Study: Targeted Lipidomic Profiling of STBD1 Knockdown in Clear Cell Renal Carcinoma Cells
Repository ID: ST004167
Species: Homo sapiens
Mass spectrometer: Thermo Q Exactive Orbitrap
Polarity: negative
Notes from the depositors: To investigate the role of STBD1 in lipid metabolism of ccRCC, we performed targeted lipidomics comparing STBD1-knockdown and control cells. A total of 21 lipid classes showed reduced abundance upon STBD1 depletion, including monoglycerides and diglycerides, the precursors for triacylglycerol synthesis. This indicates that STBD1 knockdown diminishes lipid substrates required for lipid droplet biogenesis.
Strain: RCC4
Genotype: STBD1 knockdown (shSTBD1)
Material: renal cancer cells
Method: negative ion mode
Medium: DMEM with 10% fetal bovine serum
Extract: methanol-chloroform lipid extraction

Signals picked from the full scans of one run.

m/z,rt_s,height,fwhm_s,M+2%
570.838,972,4.3e4,114,-
686.755,972,1.6e4,68,-
676.501,972,1.4e4,24,-
1418.010,972,1.3e4,8,-
575.802,974,1.5e4,19,-
211.097,976,2.3e4,45,-
257.139,976,1.8e4,24,-
362.167,976,1.8e4,6,-
253.181,976,1.4e4,29,-
342.237,976,1.4e4,13,-
211.061,976,1.3e4,88,-
210.077,976,1.2e4,165,-
1094.918,977,8.3e4,6,-
1120.934,977,7.4e4,6,43
362.940,977,3.3e4,30,-
378.154,977,3.0e4,9,-
232.915,977,1.9e4,49,-
402.885,977,1.8e4,75,-
327.254,977,1.7e4,16,-
225.149,977,1.7e4,40,-
396.891,977,1.7e4,16,-
227.165,977,1.7e4,93,-
317.966,977,1.3e4,102,-
295.182,977,1.2e4,27,-
299.187,977,1.2e4,42,-
443.866,979,1.9e4,38,-
443.898,979,1.7e4,199,-
1465.970,979,1.6e4,147,-
325.203,979,1.2e4,92,-
1432.027,980,6.6e4,8,-
1459.046,980,2.7e4,14,-
358.861,980,1.7e4,77,-
506.862,980,1.5e4,32,-
352.911,980,1.2e4,59,-
496.833,980,1.2e4,41,-
510.882,982,1.6e5,254,-
526.855,982,2.2e4,97,-
1106.852,982,2.1e4,6,-
663.847,982,1.7e4,159,-
564.821,982,1.5e4,24,-
776.815,982,1.3e4,10,-
568.841,984,7.3e4,19,-
714.844,984,5.6e4,16,-
239.165,984,1.4e4,134,-
299.002,984,1.3e4,79,-
578.869,985,1.4e5,19,-
638.826,985,4.2e4,18,-
469.913,985,4.1e4,44,-
558.812,985,4.0e4,16,-
696.784,985,2.8e4,19,-
850.820,985,2.0e4,48,-
762.774,985,1.8e4,24,-
517.843,985,1.8e4,79,-
325.863,985,1.8e4,156,-
554.117,985,1.5e4,38,-
698.800,985,1.4e4,11,-
596.841,985,1.3e4,13,-
752.745,985,1.2e4,10,-
502.850,987,5.8e4,30,-
580.866,987,4.6e4,29,-
233.103,987,2.4e4,179,-
494.836,987,1.8e4,38,-
360.858,987,1.4e4,30,-
497.848,987,1.4e4,115,-
730.818,987,1.3e4,11,-
522.196,987,1.3e4,27,-
511.885,987,1.3e4,77,-
484.790,987,1.2e4,13,-
646.857,988,7.6e4,18,-
560.809,988,3.8e4,16,-
492.821,988,3.7e4,18,-
1132.868,988,3.6e4,6,-
595.860,988,2.5e4,32,-
585.830,988,2.5e4,15,-
716.842,988,2.2e4,13,-
589.902,988,1.8e4,147,-
784.829,988,1.7e4,15,-
438.874,988,1.7e4,29,-
575.864,988,1.7e4,72,-
562.149,988,1.6e4,29,-
493.853,988,1.3e4,38,-
624.864,988,1.3e4,21,-
636.828,990,5.5e4,16,-
724.873,990,5.1e4,16,-
548.783,990,2.0e4,49,-
449.856,990,1.8e4,26,-
297.207,990,1.6e4,307,-
383.865,990,1.5e4,35,-
587.828,990,1.4e4,13,-
643.851,990,1.4e4,156,-
212.785,990,1.2e4,24,-
570.837,992,5.0e4,19,-
704.816,992,4.0e4,148,-
502.138,992,3.3e4,29,-
628.796,992,3.1e4,59,-
782.832,992,3.0e4,16,-
313.881,992,2.2e4,29,-
830.762,992,1.9e4,11,-
701.513,992,1.8e4,48,-
381.868,992,1.7e4,51,-
840.790,992,1.6e4,13,-
453.941,992,1.5e4,137,-
494.819,992,1.3e4,32,-
918.807,992,1.3e4,13,-
1134.884,993,3.7e4,13,-
1460.058,993,2.1e4,11,-
579.872,993,1.3e4,125,-
1108.868,995,4.9e4,6,34
647.466,995,2.3e4,46,-
229.181,995,2.1e4,44,-
454.135,995,1.4e4,16,-
497.139,995,1.4e4,40,-
1165.989,995,1.3e4,67,-
254.917,995,1.2e4,14,-
294.179,996,1.0e5,194,-
221.154,996,6.8e4,206,-
381.280,996,4.5e4,176,-
220.147,996,2.2e4,89,-
382.284,996,2.0e4,21,-
275.880,996,1.8e4,62,-
285.909,996,1.5e4,24,-
227.894,996,1.4e4,33,-
297.171,996,1.3e4,97,-
299.223,998,2.0e4,81,-
306.938,998,2.0e4,52,-
307.852,998,1.4e4,24,-
251.092,998,1.3e4,114,-
344.820,998,1.3e4,27,-
270.158,998,1.2e4,33,-
434.862,1000,5.4e4,77,-
414.805,1000,1.8e4,33,-
493.242,1000,1.8e4,82,-
255.922,1000,1.8e4,22,-
562.805,1000,1.5e4,24,-
420.897,1000,1.3e4,22,-
426.831,1000,1.3e4,26,-
646.857,1001,7.2e4,9,-
636.828,1001,5.6e4,9,-
628.796,1001,3.5e4,8,-
527.872,1001,3.4e4,8,-
424.834,1001,3.3e4,13,-
618.767,1001,2.6e4,6,-
552.121,1001,1.4e4,26,-
754.742,1001,1.2e4,29,-
500.853,1003,8.5e4,30,-
714.844,1003,4.4e4,8,-
724.873,1003,3.8e4,9,-
626.799,1003,3.6e4,8,-
706.813,1003,2.7e4,6,-
648.854,1003,2.5e4,9,-
686.755,1003,1.7e4,24,-
392.857,1003,1.2e4,21,-
232.931,1003,1.2e4,32,-
877.664,1004,3.2e4,29,48
1160.900,1004,2.2e4,6,-
327.254,1004,1.3e4,20,-
201.149,1006,2.5e4,96,-
307.923,1006,1.4e4,105,-
676.501,1006,1.4e4,37,-
221.842,1007,7.9e4,202,-
338.198,1007,5.2e4,19,-
239.903,1007,4.0e4,27,-
299.259,1007,3.3e4,325,-
453.926,1007,3.2e4,40,-
1162.912,1007,3.1e4,8,-
958.880,1007,2.4e4,8,-
267.197,1007,2.2e4,213,-
332.922,1007,2.1e4,8,-
205.988,1007,2.0e4,22,-
454.928,1007,1.6e4,25,-
281.212,1007,1.6e4,89,-
331.177,1007,1.5e4,57,-
299.961,1007,1.5e4,19,-
385.953,1007,1.4e4,57,-
242.176,1009,6.5e4,65,-
221.024,1009,5.6e4,62,-
377.273,1009,5.5e4,11,-
1136.899,1009,4.9e4,8,28
265.851,1009,3.0e4,165,-
385.939,1009,2.9e4,19,-
317.952,1009,2.8e4,24,-
250.982,1009,2.7e4,29,-
225.149,1009,2.2e4,24,-
231.871,1009,2.2e4,45,-
1565.961,1009,1.8e4,28,-
485.349,1009,1.7e4,211,-
396.891,1009,1.7e4,37,-
1112.898,1009,1.6e4,8,-
318.952,1009,1.6e4,17,-
277.145,1009,1.5e4,46,-
230.956,1009,1.5e4,29,-
221.082,1009,1.3e4,141,-
285.244,1009,1.3e4,73,-
404.882,1009,1.2e4,9,-
371.901,1011,4.8e4,29,-
267.848,1011,2.4e4,75,-
230.049,1011,1.9e4,11,-
243.124,1011,1.9e4,238,-
228.160,1011,1.8e4,19,-
303.145,1011,1.7e4,17,-
209.082,1011,1.4e4,64,-
212.093,1011,1.3e4,54,-
236.105,1012,1.1e5,244,-
361.163,1012,1.0e5,17,-
1086.884,1012,4.6e4,9,48
344.136,1012,3.6e4,46,-
295.228,1012,2.7e4,340,-
210.949,1012,1.9e4,93,-
223.839,1012,1.8e4,81,-
308.916,1014,6.7e4,279,-
367.264,1014,6.5e4,278,-
339.233,1014,5.3e4,270,-
345.192,1014,1.6e4,19,-
289.932,1014,1.3e4,32,-
204.980,1014,1.2e4,9,-
511.884,1015,1.6e4,133,-
504.865,1017,3.0e4,38,-
716.842,1017,2.1e4,34,-
650.868,1017,2.0e4,13,-
792.860,1017,1.9e4,16,-
572.853,1017,1.9e4,54,-
675.497,1019,2.7e4,182,-
708.827,1019,1.5e4,18,-
494.836,1019,1.5e4,59,-
429.280,1019,1.3e4,21,-
672.859,1019,1.2e4,10,-
724.873,1020,3.7e4,13,-
574.849,1020,1.4e4,10,-
552.777,1020,1.3e4,13,-
772.803,1022,2.9e4,16,-
694.786,1022,2.6e4,16,-
840.790,1022,1.8e4,70,-
830.761,1022,1.5e4,96,-
850.819,1022,1.5e4,70,-
919.710,1024,3.6e4,26,38
782.832,1024,2.8e4,48,-
640.840,1024,1.5e4,51,-
474.310,1024,1.4e4,110,-
1114.915,1025,3.2e4,6,-
375.910,1025,1.5e4,37,-
240.929,1027,4.5e4,135,-
368.268,1027,2.6e4,97,-
491.360,1027,2.4e4,222,-
426.848,1027,1.3e4,19,-
283.171,1028,6.2e4,259,-
233.154,1028,2.2e4,115,-
393.894,1028,2.0e4,56,-
589.901,1028,1.5e4,34,-
269.155,1030,5.5e4,270,-
326.221,1030,4.5e4,173,-
575.864,1030,1.4e4,45,-
987.791,1030,1.3e4,22,-
579.872,1031,1.5e4,51,-
648.854,1035,2.7e4,88,-
240.871,1035,1.4e4,19,-
216.934,1035,1.4e4,54,-
325.185,1036,1.5e4,72,-
562.824,1036,1.3e4,35,-
529.869,1036,1.2e4,70,-
294.951,1038,3.3e4,69,-
405.268,1038,1.4e4,102,-
443.866,1038,1.3e4,34,-
832.759,1041,1.4e4,85,-
673.875,1041,1.3e4,72,-
774.800,1046,1.9e4,54,-
222.158,1046,1.3e4,9,-
473.306,1047,3.1e4,88,-
340.237,1047,1.6e4,180,-
1101.877,1047,1.3e4,35,-
253.145,1047,1.3e4,302,-
721.805,1049,1.4e4,40,-
340.940,1051,1.3e4,70,-
323.107,1055,1.4e4,48,-
259.816,1057,3.5e4,94,-
341.270,1057,1.8e4,166,-
251.092,1058,1.4e4,163,-
309.895,1058,1.4e4,62,-
842.788,1058,1.3e4,35,-
313.202,1058,1.3e4,70,-
309.171,1062,1.5e4,139,-
329.234,1063,1.3e4,52,-
271.155,1065,1.4e4,130,-
552.121,1066,2.5e4,83,-
212.785,1066,1.4e4,76,-
528.725,1066,1.2e4,25,-
208.098,1068,1.3e4,179,-
554.117,1070,2.1e4,54,-
213.015,1070,1.9e4,27,-
1102.879,1070,1.4e4,25,-
359.208,1071,1.6e4,89,-
253.181,1071,1.2e4,71,-
295.182,1074,1.4e4,124,-
281.212,1076,1.6e4,125,-
214.145,1076,1.5e4,168,-
443.301,1076,1.4e4,29,-
354.849,1081,4.6e4,216,-
327.218,1081,2.0e4,131,-
373.836,1084,1.3e4,69,-
255.822,1087,8.7e4,119,-
257.819,1090,9.1e4,143,-
383.865,1090,2.0e4,142,-
746.711,1094,1.2e4,38,-
379.269,1097,4.5e4,241,-
470.767,1097,2.1e4,90,-
243.953,1098,5.1e4,216,-
734.685,1100,1.3e4,100,-
462.735,1103,2.0e4,76,-
279.164,1103,1.5e4,95,-
207.066,1103,1.4e4,278,-
448.839,1103,1.3e4,127,-
270.158,1105,1.3e4,109,-
421.227,1106,4.6e4,144,-
429.151,1106,2.5e4,124,-
431.260,1106,1.7e4,175,-
325.185,1106,1.6e4,161,-
245.893,1106,1.3e4,19,-
265.148,1108,1.1e5,268,-
201.802,1108,2.4e4,139,-
328.757,1108,1.6e4,49,-
496.103,1109,5.4e4,149,-
497.786,1111,1.3e4,81,-
266.804,1113,4.1e4,139,-
303.145,1113,1.6e4,78,-
232.931,1113,1.5e4,51,-
520.693,1114,1.4e4,70,-
325.203,1114,1.2e4,197,-
1565.962,1116,1.4e4,81,-
493.112,1117,4.3e4,165,-
276.833,1117,4.2e4,203,-
578.652,1117,1.3e4,17,-
214.783,1119,2.1e4,27,-
266.151,1119,2.0e4,79,-
348.879,1119,2.0e4,16,-
241.758,1119,2.0e4,62,-
494.106,1120,1.4e5,161,-
344.886,1120,4.2e4,120,-
350.126,1120,1.5e4,78,-
504.847,1120,1.3e4,204,-
219.862,1120,1.3e4,9,-
598.710,1122,2.4e4,158,-
255.124,1122,1.5e4,153,-
314.242,1122,1.4e4,89,-
336.789,1122,1.4e4,56,-
596.713,1122,1.3e4,86,-
812.701,1122,1.2e4,14,-
348.814,1124,1.5e4,104,-
426.831,1125,1.8e4,73,-
580.649,1128,1.3e4,43,-
346.817,1131,3.3e4,108,-
293.823,1131,2.3e4,129,-
390.881,1131,1.6e4,89,-
270.798,1133,3.6e4,128,-
412.808,1133,2.6e4,185,-
288.859,1135,7.2e4,216,-
297.817,1136,1.6e4,111,-
212.849,1136,1.5e4,109,-
209.082,1136,1.5e4,35,-
278.830,1138,5.5e4,176,-
431.795,1138,1.2e4,106,-
220.101,1139,1.5e4,143,-
239.092,1139,1.3e4,41,-
268.801,1141,5.7e4,157,-
326.760,1141,1.4e4,165,-
336.789,1143,1.4e4,88,-
561.840,1143,1.3e4,77,-
286.862,1144,7.1e4,217,-
295.820,1144,2.9e4,131,-
633.822,1144,1.4e4,21,-
606.196,1144,1.4e4,90,-
464.732,1146,1.9e4,129,-
495.109,1147,4.3e4,115,-
542.748,1147,2.5e4,116,-
215.092,1147,2.0e4,35,-
522.690,1147,1.3e4,85,-
285.244,1147,1.2e4,108,-
530.722,1149,2.4e4,95,-
371.839,1149,1.8e4,65,-
406.773,1149,1.6e4,101,-
232.931,1149,1.5e4,79,-
212.911,1152,2.0e4,81,-
200.858,1152,1.7e4,17,-
310.906,1152,1.3e4,19,-
380.272,1154,1.3e4,47,-
243.755,1154,1.2e4,100,-
283.228,1155,1.5e4,319,-
518.824,1157,1.3e4,98,-
255.922,1158,2.1e4,21,-
313.202,1158,1.3e4,88,-
460.738,1158,1.3e4,68,-
309.171,1158,1.2e4,13,-
522.137,1160,2.4e4,79,-
518.186,1160,1.7e4,68,-
298.247,1160,1.3e4,149,-
230.900,1161,3.8e4,219,-
272.795,1161,1.6e4,146,-
343.249,1161,1.3e4,214,-
325.907,1163,2.1e4,84,-
310.906,1163,1.2e4,16,-
616.225,1165,1.8e4,103,-
608.193,1165,1.4e4,55,-
